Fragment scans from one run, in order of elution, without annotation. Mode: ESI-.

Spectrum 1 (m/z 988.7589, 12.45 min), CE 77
top: m/z 279.228
high: m/z 303.228; 281.242
mid: m/z 331.259; 305.235; 304.229; 280.229; 267.263; 152.992
low: m/z 303.198

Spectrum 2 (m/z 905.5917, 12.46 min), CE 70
top: m/z 168.038
mid: m/z 797.647; 367.348; 365.302; 351.980; 281.238; 241.005; 169.039
low: m/z 279.227; 198.950

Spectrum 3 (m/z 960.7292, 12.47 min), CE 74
top: m/z 279.227
high: m/z 303.228
mid: m/z 281.242; 280.231; 239.230; 152.986; 146.864
low: m/z 306.223; 277.213; 104.955

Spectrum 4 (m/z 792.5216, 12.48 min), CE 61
top: m/z 279.227
high: m/z 281.242; 255.228; 168.039
mid: m/z 280.230
low: m/z 283.255; 282.245; 256.232; 224.063; 169.041

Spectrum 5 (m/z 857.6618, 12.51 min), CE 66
top: m/z 168.039
low: m/z 241.007; 169.042

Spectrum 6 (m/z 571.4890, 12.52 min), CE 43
top: m/z 349.003; 337.989; 324.974; 316.984; 275.979; 196.998
high: m/z 342.971; 340.982; 270.993; 216.991

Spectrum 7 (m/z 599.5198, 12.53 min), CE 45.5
top: m/z 440.963; 221.114
high: m/z 422.988; 343.006; 330.976; 298.987; 269.005; 186.985; 113.021; 104.950

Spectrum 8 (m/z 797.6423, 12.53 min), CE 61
top: m/z 168.039
low: m/z 494.972; 282.249; 281.243; 279.230; 255.232; 169.042; 168.984; 157.004

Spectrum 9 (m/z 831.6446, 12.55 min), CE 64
top: m/z 168.039
low: m/z 283.262; 281.244; 280.226; 279.227; 255.224; 241.006; 169.043

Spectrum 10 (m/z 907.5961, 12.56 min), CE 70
top: m/z 168.039
mid: m/z 630.972; 493.985; 428.977; 303.229; 296.993; 281.242; 280.950; 241.005; 168.017

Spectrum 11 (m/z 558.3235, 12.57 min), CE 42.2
top: m/z 283.258
high: m/z 284.261
mid: m/z 281.243; 224.065
low: m/z 326.983; 282.250; 242.071; 168.036; 152.992; 146.974

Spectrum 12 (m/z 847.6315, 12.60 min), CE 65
top: m/z 168.039
low: m/z 169.041

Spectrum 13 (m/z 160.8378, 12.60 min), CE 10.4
top: m/z 160.837
mid: m/z 140.997
low: m/z 121.065; 117.022

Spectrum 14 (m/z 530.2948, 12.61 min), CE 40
top: m/z 255.228
mid: m/z 256.231; 224.064
low: m/z 305.244; 292.979; 257.234; 152.991; 152.979

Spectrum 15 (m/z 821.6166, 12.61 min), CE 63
top: m/z 168.039
mid: m/z 283.257; 279.227
low: m/z 771.630; 284.258; 282.244; 281.242; 280.231; 169.043

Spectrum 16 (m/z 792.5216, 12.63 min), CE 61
top: m/z 279.228; 255.228
high: m/z 281.243; 168.039
mid: m/z 280.230; 256.231
low: m/z 343.000; 282.244; 255.183; 224.065

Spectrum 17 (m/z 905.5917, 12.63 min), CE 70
top: m/z 168.037
mid: m/z 490.966; 455.981; 337.308; 313.890; 255.231; 248.979; 149.096; 112.981; 104.951

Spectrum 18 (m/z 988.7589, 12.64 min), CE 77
top: m/z 303.226; 279.226
high: m/z 305.241; 304.227; 281.243
mid: m/z 340.974; 331.262; 267.265; 239.232; 152.992

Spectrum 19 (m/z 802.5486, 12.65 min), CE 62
top: m/z 279.227
high: m/z 281.242; 255.228
mid: m/z 280.231; 256.229; 168.039
low: m/z 512.963; 282.245; 279.184; 224.066

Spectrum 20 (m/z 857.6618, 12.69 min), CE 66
top: m/z 168.039
low: m/z 279.230; 169.043

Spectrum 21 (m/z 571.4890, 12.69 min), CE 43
top: m/z 348.991; 336.997; 304.984; 284.989; 266.983; 235.982
high: m/z 409.975; 407.985; 146.983; 141.127

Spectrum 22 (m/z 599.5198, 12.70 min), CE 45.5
top: m/z 397.987; 378.997; 376.983; 347.996; 264.984; 217.988; 170.986; 168.039; 117.063
high: m/z 352.974

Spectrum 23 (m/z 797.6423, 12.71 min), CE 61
top: m/z 168.039
low: m/z 440.955; 283.261; 282.246; 281.241; 279.226; 255.227; 169.042

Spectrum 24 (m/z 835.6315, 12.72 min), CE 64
top: m/z 168.039
low: m/z 279.230; 169.043

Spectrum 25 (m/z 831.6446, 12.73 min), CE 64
top: m/z 168.039
low: m/z 305.243; 283.261; 282.248; 281.243; 280.228; 279.220; 255.228; 170.045; 169.043

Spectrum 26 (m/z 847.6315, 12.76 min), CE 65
top: m/z 168.039
low: m/z 169.043

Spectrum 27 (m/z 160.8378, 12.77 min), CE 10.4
top: m/z 160.839
mid: m/z 140.984

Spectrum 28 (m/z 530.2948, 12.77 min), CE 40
top: m/z 255.228
mid: m/z 256.231; 224.065
low: m/z 242.076; 152.991

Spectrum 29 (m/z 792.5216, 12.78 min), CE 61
top: m/z 279.227
high: m/z 281.242; 255.227
mid: m/z 280.231; 168.038
low: m/z 282.246; 281.205; 256.231; 253.210; 224.064

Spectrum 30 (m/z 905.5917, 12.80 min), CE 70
top: m/z 168.038
mid: m/z 552.024; 540.977; 499.947; 367.346; 361.964; 358.988; 279.195; 180.987; 146.862

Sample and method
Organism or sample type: Homo sapiens
Instrument: Agilent 6550 QTOF
Study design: Case-control metabolomics of follicular fluid from women undergoing IVF, comparing women with unexplained infertility to controls whose male partners had abnormal semen parameters. Samples were analysed by HILIC and reversed-phase LC-MS/MS in positive and negative modes.
Sample: method: RPLC negative mode; material: follicular fluid; clinical group: unexplained infertility; sample source: Follicular fluid; fertility status: UI
Project: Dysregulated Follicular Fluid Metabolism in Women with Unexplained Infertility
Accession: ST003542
